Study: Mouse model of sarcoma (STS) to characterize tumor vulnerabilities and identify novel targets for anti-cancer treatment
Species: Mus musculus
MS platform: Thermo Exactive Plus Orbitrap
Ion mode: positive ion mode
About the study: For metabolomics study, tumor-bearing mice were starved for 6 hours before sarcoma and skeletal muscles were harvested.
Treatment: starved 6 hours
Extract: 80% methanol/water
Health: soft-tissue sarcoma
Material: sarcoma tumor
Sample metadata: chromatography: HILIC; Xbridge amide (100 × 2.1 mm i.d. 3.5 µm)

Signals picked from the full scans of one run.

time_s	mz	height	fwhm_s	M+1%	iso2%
415	211.069	2.3e4	5	-	-
415	434.196	2.2e4	8	-	-
417	219.134	6.6e4	13	-	-
417	183.113	5.3e4	8	-	-
417	116.118	4.8e4	8	-	-
417	222.097	2.6e4	11	-	-
417	359.125	2.4e4	15	-	-
418	176.066	1.6e5	22	-	-
418	175.002	1.1e5	21	-	-
418	260.053	1.0e5	12	-	-
418	232.103	5.1e4	20	-	-
418	130.159	4.6e4	37	-	-
418	132.110	4.3e4	22	-	-
418	144.066	3.9e4	18	-	-
418	200.128	3.6e4	9	-	-
418	87.093	3.4e4	25	-	-
418	319.155	3.2e4	18	-	-
418	113.060	3.0e4	16	-	-
418	154.084	2.6e4	21	-	-
418	136.048	2.3e4	11	-	-
419	83.086	5.2e5	8	6	-
419	102.091	4.0e5	20	-	-
419	159.028	2.6e5	21	7	-
419	230.070	1.8e5	20	-	-
419	142.086	1.6e5	29	9	-
419	132.108	9.8e4	21	-	-
419	205.048	9.4e4	11	-	-
419	214.093	7.0e4	22	-	-
419	229.086	5.9e4	18	-	-
419	248.079	5.9e4	39	-	-
419	131.118	5.8e4	27	-	-
419	376.223	5.3e4	9	-	-
419	432.238	3.6e4	18	-	-
419	268.141	3.1e4	22	-	-
419	101.109	3.0e4	8	-	-
419	236.125	2.9e4	15	-	-
419	301.144	2.9e4	12	-	-
419	227.070	2.7e4	12	-	-
419	132.111	2.7e4	18	-	-
419	342.170	2.6e4	20	-	-
419	192.040	2.6e4	23	-	-
419	280.103	2.6e4	20	-	-
419	252.102	2.4e4	16	-	-
419	416.261	2.2e4	16	-	-
419	98.977	2.2e4	9	-	-
419	271.097	2.2e4	18	-	-
421	116.986	2.6e5	23	-	-
421	152.047	1.2e5	34	-	-
421	236.150	1.1e5	17	-	-
421	116.107	8.8e4	9	-	-
421	148.097	8.6e4	9	-	-
421	184.064	5.8e4	11	-	-
421	150.078	5.6e4	12	-	-
421	172.097	5.5e4	21	-	-
421	146.093	4.1e4	9	-	-
421	175.119	4.0e4	21	-	-
421	154.044	3.5e4	26	-	-
421	128.071	3.0e4	27	-	-
421	119.019	2.6e4	21	-	-
421	290.117	2.3e4	5	-	-
421	279.134	2.1e4	11	-	-
422	262.069	3.8e5	8	10	9
422	101.071	3.1e5	69	4	-
422	158.118	2.9e5	8	9	-
422	74.097	1.8e5	21	-	-
422	203.053	1.8e5	14	-	-
422	221.092	1.2e5	9	-	-
422	206.103	1.2e5	10	-	-
422	165.114	7.4e4	43	-	-
422	240.109	5.2e4	7	-	-
422	251.075	5.1e4	7	-	-
422	134.033	5.0e4	10	-	-
422	267.049	4.6e4	7	-	-
422	306.049	3.6e4	7	-	-
422	219.027	3.2e4	13	-	-
422	198.160	2.5e4	5	-	-
422	382.134	2.5e4	7	-	-
422	99.531	2.3e4	17	-	-
423	363.174	1.1e5	7	-	-
423	195.121	8.7e4	23	-	-
423	170.048	7.9e4	10	-	-
423	85.028	4.6e4	5	-	-
423	319.100	3.1e4	5	-	-
423	349.055	2.3e4	24	-	-
423	130.098	2.2e4	27	-	-
425	118.079	1.5e5	9	16	18
425	177.135	4.3e4	8	-	-
425	82.014	3.6e4	18	-	-
425	269.040	3.6e4	10	-	-
425	90.526	3.0e4	17	-	-
425	177.007	2.4e4	17	-	-
425	564.426	2.3e4	7	-	-
426	118.090	3.7e5	11	15	8
426	335.218	2.5e5	5	-	-
426	158.129	1.8e5	8	-	-
426	118.078	1.2e5	5	-	-
426	118.100	1.1e5	9	-	-
426	87.026	1.1e5	10	-	-
426	102.103	1.0e5	8	-	-
426	194.022	9.3e4	8	-	-
426	85.028	8.1e4	5	-	-
426	240.121	7.5e4	6	-	-
426	180.979	6.8e4	13	-	-
426	229.032	6.4e4	8	-	-
426	172.040	5.6e4	8	-	-
426	97.991	5.0e4	16	-	-
426	213.054	5.0e4	9	-	-
426	200.077	4.9e4	8	-	-
426	151.056	3.7e4	8	-	-
426	188.005	3.7e4	7	-	-
426	173.021	3.2e4	13	-	-
426	169.036	3.1e4	10	-	-
426	286.108	2.6e4	6	-	-
426	258.145	2.4e4	7	-	-
426	159.065	2.4e4	5	-	-
427	273.121	5.0e5	7	10	6
427	247.058	3.9e5	11	6	-
427	118.092	2.8e5	9	-	-
427	102.055	1.6e5	10	-	-
427	216.055	1.4e5	8	-	-
427	118.096	1.1e5	7	-	-
427	248.027	1.0e5	9	-	-
427	261.181	1.0e5	5	-	-
427	232.049	8.7e4	8	-	-
427	283.163	8.2e4	7	-	-
427	151.058	7.1e4	8	-	-
427	127.016	6.5e4	14	-	-
427	112.978	4.0e4	16	-	-
427	200.140	3.8e4	6	-	-
427	337.057	3.7e4	5	-	-
427	206.016	3.5e4	8	-	-
427	200.023	3.3e4	12	-	-
427	155.129	3.3e4	17	-	-
427	158.997	3.0e4	12	-	-
427	183.062	2.5e4	24	-	-
427	227.998	2.5e4	5	-	-
427	236.163	2.4e4	7	-	-
429	181.029	3.3e5	18	6	-
429	118.093	1.1e5	9	-	-
429	118.099	9.4e4	7	-	-
429	118.095	9.0e4	8	-	-
429	166.052	8.7e4	18	-	-
429	101.008	8.6e4	19	-	-
429	143.039	4.4e4	21	-	-
429	223.108	3.4e4	14	-	-
429	176.140	3.0e4	9	-	-
429	157.975	2.9e4	13	-	-
429	205.119	2.4e4	17	-	-
429	94.045	2.3e4	25	-	-
430	82.998	6.8e4	17	-	-
430	82.537	6.4e4	27	-	-
430	102.968	6.3e4	18	-	-
430	322.107	4.1e4	6	-	-
430	97.029	3.8e4	4	-	-
430	198.043	3.1e4	4	-	-
430	239.103	2.5e4	4	-	-
431	162.076	3.3e5	8	-	-
431	123.055	2.8e5	44	-	-
431	72.081	2.3e5	7	-	-
431	141.139	2.2e5	17	-	-
431	246.134	1.4e5	5	-	-
431	220.082	9.6e4	7	-	-
431	146.165	7.1e4	16	-	-
431	85.065	6.7e4	23	-	-
431	178.123	4.5e4	29	-	-
431	198.088	4.1e4	4	-	-
431	253.119	3.8e4	4	-	-
431	85.076	3.5e4	15	-	-
431	103.095	3.1e4	26	-	-
431	202.071	2.9e4	5	-	-
432	160.076	3.6e5	7	-	-
432	525.103	1.3e5	5	-	-
432	144.113	1.3e5	5	-	-
432	275.073	1.3e5	5	-	-
432	543.088	1.1e5	5	-	-
432	400.029	9.6e4	9	-	-
432	179.005	8.1e4	5	-	-
432	260.161	3.1e4	5	-	-
433	523.049	5.2e5	10	-	-
433	224.113	5.1e5	7	-	-
433	398.021	4.1e5	11	-	-
433	163.978	3.5e5	9	-	-
433	447.347	3.2e5	10	-	-
433	457.533	2.3e5	7	23	-
433	400.017	1.0e5	10	-	-
433	153.033	9.8e4	6	-	-
433	186.113	8.4e4	6	-	-
433	825.590	4.9e4	9	-	-
435	273.019	3.2e5	10	-	-
435	564.075	2.9e5	8	37	-
435	582.548	2.7e5	8	45	-
435	635.095	2.5e5	7	-	-
435	830.630	2.5e5	6	65	-
435	255.029	2.0e5	8	-	-
435	76.509	1.9e5	5	-	-
435	332.518	1.9e5	9	-	-
435	108.996	1.8e5	7	-	-
435	130.022	1.7e5	8	-	-
435	700.576	1.4e5	8	-	-
435	158.154	1.3e5	8	-	-
